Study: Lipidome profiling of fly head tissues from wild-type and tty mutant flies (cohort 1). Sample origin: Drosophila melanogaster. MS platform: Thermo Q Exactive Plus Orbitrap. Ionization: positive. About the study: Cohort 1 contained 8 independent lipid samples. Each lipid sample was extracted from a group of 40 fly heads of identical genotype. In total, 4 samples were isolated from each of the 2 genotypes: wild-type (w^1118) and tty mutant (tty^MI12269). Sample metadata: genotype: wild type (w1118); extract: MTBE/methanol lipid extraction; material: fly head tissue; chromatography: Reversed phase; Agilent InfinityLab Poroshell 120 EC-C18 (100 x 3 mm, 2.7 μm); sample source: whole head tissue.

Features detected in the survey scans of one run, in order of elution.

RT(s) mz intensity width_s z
813 738.582 1.8e5 7 -
813 677.560 1.8e5 9 -
813 743.180 1.1e5 8 -
814 702.534 2.7e5 10 -
814 472.509 2.0e5 12 -
814 711.567 1.9e5 6 -
814 707.571 1.0e5 6 -
815 778.559 4.3e5 10 1
815 829.643 4.0e5 6 -
815 844.661 3.7e5 10 -
815 771.617 3.4e5 7 -
815 601.487 2.4e5 6 -
816 726.587 5.3e5 9 -
816 568.458 1.6e5 10 -
816 329.005 1.4e5 21 -
816 810.601 4.1e5 10 1
816 727.547 3.1e5 5 -
816 671.548 2.5e5 11 -
816 482.457 2.2e5 8 -
816 603.504 1.2e5 13 -
816 548.520 1.1e5 8 -
816 465.430 9.1e4 7 -
817 766.526 2.7e5 11 -
817 677.531 2.1e5 11 -
817 792.575 1.4e5 4 -
817 463.346 1.4e5 7 -
817 714.564 1.1e5 5 -
817 791.682 1.1e5 5 -
817 337.274 9.3e4 5 -
817 405.409 8.7e4 5 -
819 727.591 1.3e5 5 -
819 430.888 1.1e5 3 -
819 548.509 1.1e5 3 -
820 460.363 2.1e5 6 -
820 693.571 1.3e5 7 -
820 603.526 1.1e5 8 -
820 752.521 1.1e5 6 -
820 745.592 2.6e5 5 -
820 790.679 1.8e5 11 -
820 558.510 1.7e5 7 -
820 432.332 1.1e5 5 -
821 676.528 4.8e5 11 -
821 798.600 4.5e5 10 1
821 861.705 2.1e5 10 1
821 325.195 1.9e5 12 -
821 614.179 1.8e5 8 -
821 776.663 1.3e5 7 -
821 759.916 1.1e5 11 -
821 589.502 1.0e5 5 -
821 746.615 4.3e5 12 -
821 556.530 3.2e5 11 -
821 818.590 2.3e5 14 -
821 548.525 2.1e5 9 -
821 533.885 2.1e5 12 -
821 497.448 1.5e5 9 -
821 549.521 1.3e5 5 -
821 741.892 1.2e5 10 -
821 409.404 1.1e5 9 -
822 768.554 2.2e5 17 -
822 577.486 1.7e5 17 -
822 568.494 3.6e5 14 -
822 337.346 1.1e5 11 -
823 613.181 4.5e5 10 -
823 715.547 2.4e5 5 -
823 562.519 1.9e5 11 -
823 327.008 1.5e5 4 -
823 307.248 1.1e5 5 -
824 578.507 4.2e5 6 -
824 552.215 1.1e5 7 -
824 820.662 4.4e5 11 1
824 601.502 4.1e5 3 -
824 602.495 2.4e5 5 -
824 535.433 2.0e5 8 -
824 569.497 1.7e5 13 -
824 717.925 1.5e5 9 -
825 708.545 1.7e5 7 -
825 551.632 1.1e5 4 -
825 730.619 1.6e5 8 -
825 578.491 1.6e5 4 -
825 344.157 1.2e5 4 -
825 548.514 1.1e5 3 -
826 579.500 1.1e5 7 -
826 719.145 9.9e4 8 -
826 694.584 1.1e5 8 -
827 606.509 4.3e5 8 1
827 550.218 3.9e5 9 1
827 603.501 2.4e5 2 -
827 561.449 1.9e5 4 -
828 603.521 2.9e5 3 1
828 368.264 1.5e5 3 -
828 887.721 1.2e5 9 -
828 626.571 1.1e5 5 -
828 539.467 3.2e5 9 -
829 719.159 8.7e4 6 -
830 707.542 5.4e5 9 -
830 540.535 3.3e5 5 1
830 603.513 3.1e5 4 1
830 720.588 1.3e5 5 -
830 337.274 1.0e5 4 -
830 578.509 1.9e5 5 -
830 416.446 1.5e5 2 -
830 332.149 1.2e5 6 -
831 571.476 3.7e5 8 1
831 545.497 2.7e5 6 -
831 777.610 2.1e5 5 -
831 509.457 1.7e5 9 -
831 743.910 1.2e5 9 -
831 832.662 3.2e5 4 -
831 604.511 2.0e5 4 -
831 540.470 1.5e5 7 -
831 717.581 1.4e5 6 -
832 397.383 1.0e5 9 -
834 815.664 4.7e5 11 -
834 687.544 4.3e5 3 -
834 715.512 3.2e5 3 -
834 360.180 2.5e5 3 -
834 613.182 2.1e5 3 -
834 768.541 2.1e5 5 -
834 558.473 2.0e5 8 -
834 565.483 1.9e5 11 -
834 610.541 1.3e5 5 -
834 416.446 1.2e5 3 -
834 587.465 1.2e5 7 -
834 831.659 5.1e5 9 -
834 632.525 4.0e5 6 1
834 547.472 3.7e5 7 1
834 752.546 1.7e5 9 -
834 584.562 1.6e5 12 1
834 553.539 1.5e5 8 -
834 432.332 1.0e5 31 -
834 318.191 1.0e5 7 -
834 727.938 9.7e4 8 -
834 745.203 9.6e4 15 -
834 799.612 8.9e4 7 -
834 676.529 8.5e4 8 -
834 314.277 7.3e4 4 -
834 546.500 6.3e4 5 -
835 749.570 1.0e5 7 -
835 844.654 9.5e4 6 -
835 547.399 9.2e4 7 -
835 563.916 7.7e4 11 -
835 601.493 8.5e4 5 -
836 588.543 4.0e5 11 -
836 596.489 3.6e5 8 -
836 552.535 3.4e5 10 -
836 339.289 2.2e5 9 1
836 564.535 2.1e5 11 -
836 425.363 9.1e4 19 -
836 553.483 8.6e4 12 -
836 608.561 2.0e5 6 -
836 577.491 1.7e5 5 -
836 594.510 1.6e5 8 -
836 327.008 1.4e5 16 -
836 565.539 1.3e5 9 -
836 589.522 9.1e4 5 -
836 629.200 9.0e4 4 -
836 566.487 8.1e4 4 -
837 717.563 3.1e5 5 -
837 816.667 2.8e5 10 -
837 588.528 1.7e5 8 -
837 597.492 1.5e5 8 -
837 802.623 1.3e5 9 -
838 582.546 4.3e5 9 1
838 847.681 1.4e5 9 -
838 602.523 7.8e4 3 -
838 416.373 7.0e4 6 -
838 726.543 3.8e5 11 -
838 604.523 2.6e5 3 1
838 568.494 2.0e5 4 -
838 780.552 1.3e5 9 -
838 706.595 1.0e5 8 -
839 747.607 2.5e5 9 -
839 538.539 2.3e5 11 -
839 337.274 2.0e5 8 -
839 535.472 1.4e5 9 -
839 588.518 1.4e5 4 -
839 729.187 1.1e5 11 -
839 534.524 1.1e5 9 -
839 754.536 8.9e4 8 -
839 380.254 6.6e4 6 -
839 679.546 3.3e5 9 -
839 831.685 1.7e5 10 -
839 529.462 1.7e5 7 -
839 587.521 1.6e5 4 -
839 563.540 1.4e5 7 -
839 444.275 1.2e5 5 -
839 554.551 1.0e5 5 -
840 608.468 1.9e5 6 -
840 774.646 1.3e5 3 -
840 603.501 7.2e4 7 -
840 699.579 5.8e4 6 -
840 591.517 5.0e4 7 -
840 739.572 2.5e5 6 -
840 754.575 1.8e5 10 1
840 811.602 1.5e5 6 -
840 743.607 1.5e5 5 -
840 308.279 1.4e5 6 -
840 830.635 1.4e5 7 -
840 613.481 1.2e5 6 -
840 736.609 1.2e5 14 -
840 578.551 9.9e4 10 -
840 500.540 8.7e4 10 -
840 798.646 8.2e4 7 -
840 443.274 7.8e4 6 -
840 1002.752 7.6e4 6 -
840 306.264 7.5e4 4 -
840 650.006 7.4e4 12 -
840 781.556 6.8e4 11 -
840 697.564 6.3e4 6 -
841 766.517 1.1e5 5 -
841 636.557 1.0e5 5 -
841 805.679 9.0e4 5 -
841 351.362 8.3e4 7 -
841 818.590 8.0e4 7 -
841 532.485 5.9e4 7 -
842 810.599 2.3e5 11 -
842 682.487 1.8e5 8 -
842 736.543 1.6e5 9 -
842 689.199 1.1e5 11 -
842 738.624 1.0e5 7 -
842 623.508 1.0e5 12 -
842 818.711 8.0e4 7 -
842 757.638 3.9e5 9 -
842 576.572 2.2e5 3 -
842 709.515 1.8e5 12 -
842 587.524 1.6e5 7 -
842 778.622 1.3e5 11 -
842 515.559 1.1e5 15 -
842 610.504 9.8e4 9 -
842 393.409 9.0e4 12 -
842 407.283 8.0e4 6 -
842 686.557 6.9e4 8 -
844 329.005 1.3e5 8 -
844 584.489 1.1e5 10 -
844 577.575 1.2e5 6 -
844 496.509 1.1e5 13 -
844 588.521 1.1e5 4 -
844 627.234 1.1e5 12 -
844 307.248 1.0e5 19 -
844 551.632 8.7e4 13 -
844 852.514 7.5e4 3 -
844 528.535 6.7e4 10 -
844 482.493 6.5e4 11 -
844 579.508 5.8e4 6 -
845 590.549 6.2e4 5 -
845 605.534 2.4e5 9 -
845 591.499 9.4e4 11 -
845 414.394 7.1e4 6 -
846 523.472 3.9e5 10 -
846 708.512 3.5e5 11 -
846 653.656 2.8e5 10 -
846 692.559 2.6e5 3 1
846 847.691 2.4e5 10 -
846 743.576 1.9e5 10 -
846 403.233 7.1e4 25 -
846 767.584 6.6e4 6 -
846 667.672 3.4e5 6 1
846 605.551 3.3e5 11 1
846 514.556 2.4e5 9 -
846 622.504 2.3e5 10 -
846 833.674 1.9e5 9 -
846 400.254 1.2e5 6 -
846 560.540 1.2e5 11 -
846 768.532 1.1e5 8 -
846 731.198 1.1e5 9 -
846 368.264 9.6e4 5 -
846 605.526 8.3e4 7 -
846 363.228 8.0e4 19 -
846 617.514 8.0e4 10 -
846 486.452 7.2e4 5 -
847 589.525 1.6e5 9 -
847 399.347 8.0e4 22 -
847 590.560 5.0e5 11 1
847 574.495 2.2e5 5 -
847 848.693 1.6e5 9 -
847 750.580 1.4e5 7 -
847 775.632 1.4e5 5 -
847 729.946 1.2e5 12 -
847 792.629 1.1e5 13 -
847 541.483 1.1e5 12 -
847 606.538 1.1e5 11 -
847 356.279 9.2e4 16 -
848 777.619 2.6e5 13 -
848 451.451 1.0e5 13 -
848 818.683 4.6e5 9 -
848 592.567 2.4e5 13 -
848 654.659 1.4e5 9 -
848 700.572 1.4e5 18 -
848 648.520 1.2e5 10 -
848 465.467 1.0e5 13 -
849 372.319 2.9e5 6 -
849 833.701 2.1e5 9 -
849 834.678 1.5e5 10 -
849 721.509 1.3e5 4 -
849 389.345 5.5e4 6 -
849 524.476 1.4e5 12 -
849 590.534 1.2e5 8 -
849 590.545 8.6e4 3 -
850 612.557 4.0e5 10 -
850 654.603 1.9e5 11 -
850 803.634 1.8e5 5 -
850 327.253 1.5e5 7 -
850 817.641 1.3e5 9 -
850 642.568 1.3e5 15 -
850 591.540 9.0e4 12 -
850 600.521 7.8e4 11 -
850 662.532 6.2e4 7 -
850 618.517 5.8e4 8 -
850 626.536 9.4e4 8 -
850 605.455 7.5e4 7 -
850 528.499 6.6e4 12 -
850 587.510 6.1e4 12 -
850 668.545 5.8e4 4 -
850 679.565 5.0e4 3 -
851 325.274 9.9e4 16 -
851 590.548 7.3e4 10 -
851 705.528 6.7e4 7 -
851 735.589 6.3e4 3 -
851 470.457 5.6e4 6 -
851 380.255 5.2e4 3 -
852 589.481 4.8e5 10 1
852 429.258 1.7e5 7 -
852 749.624 1.3e5 9 -
852 551.494 1.2e5 10 -
852 786.528 1.2e5 9 -
852 593.570 9.4e4 12 -
852 764.217 5.2e4 6 -
852 718.576 5.0e5 9 1
852 802.632 3.2e5 13 -
852 754.561 2.8e5 11 -
852 668.619 1.2e5 10 1
852 764.519 8.4e4 15 -
852 384.296 8.0e4 8 -
852 570.573 8.0e4 8 -
852 521.457 7.3e4 9 -
852 731.211 7.1e4 8 -
852 359.315 6.8e4 20 -
853 643.413 3.0e5 8 -
853 763.217 1.6e5 10 -
853 903.724 1.3e5 7 -
853 655.607 1.2e5 10 -
853 510.525 1.1e5 15 -
853 416.374 1.0e5 11 -
853 603.520 6.8e4 4 -
854 589.542 1.5e5 11 -
854 668.583 1.3e5 7 1
854 479.482 9.6e4 22 -
854 331.284 8.6e4 13 -
855 759.599 3.9e5 9 -
855 573.529 2.4e5 7 -
855 378.324 1.1e5 5 -
855 440.483 9.4e4 9 -
855 589.531 9.0e4 6 -
855 464.374 7.2e4 8 -
855 483.441 6.8e4 4 -
855 627.539 6.2e4 7 -
855 778.573 3.7e5 11 1
855 748.621 3.0e5 9 -
855 902.721 1.5e5 9 -
855 629.476 1.4e5 10 -
855 612.593 1.3e5 8 -
855 652.672 1.3e5 5 -
855 857.710 1.0e5 5 1
855 363.228 1.0e5 8 -
855 631.470 9.6e4 7 -
855 653.675 9.5e4 5 -
855 365.320 7.6e4 3 -
855 569.505 5.6e4 5 -
855 426.345 5.5e4 9 -
855 500.468 5.1e4 8 -
856 547.336 3.4e5 8 1
856 774.638 2.6e5 8 -
856 652.552 2.6e5 7 -
856 726.626 2.1e5 11 -
856 388.342 2.1e5 25 -
856 315.123 2.0e5 61 -
856 680.619 1.8e5 4 1
856 694.598 1.6e5 8 1
856 714.588 1.4e5 6 -
856 708.615 1.1e5 9 1
856 711.613 1.0e5 10 -
856 581.515 9.6e4 7 -
856 306.264 7.0e4 4 -
856 572.525 4.9e5 9 -
856 580.567 4.2e5 9 1
856 569.570 4.1e5 9 -
856 622.541 3.5e5 9 1
856 593.514 3.5e5 7 1
856 377.320 3.3e5 7 -
856 720.544 2.9e5 16 -
856 788.545 2.2e5 20 1
856 563.504 1.8e5 8 -
856 460.363 1.7e5 21 -
856 666.687 1.7e5 7 -
856 562.556 1.6e5 6 1
856 444.478 1.6e5 8 -
856 537.488 1.4e5 4 -
856 794.568 1.0e5 8 -
856 644.417 1.0e5 8 -
856 327.289 9.6e4 12 -
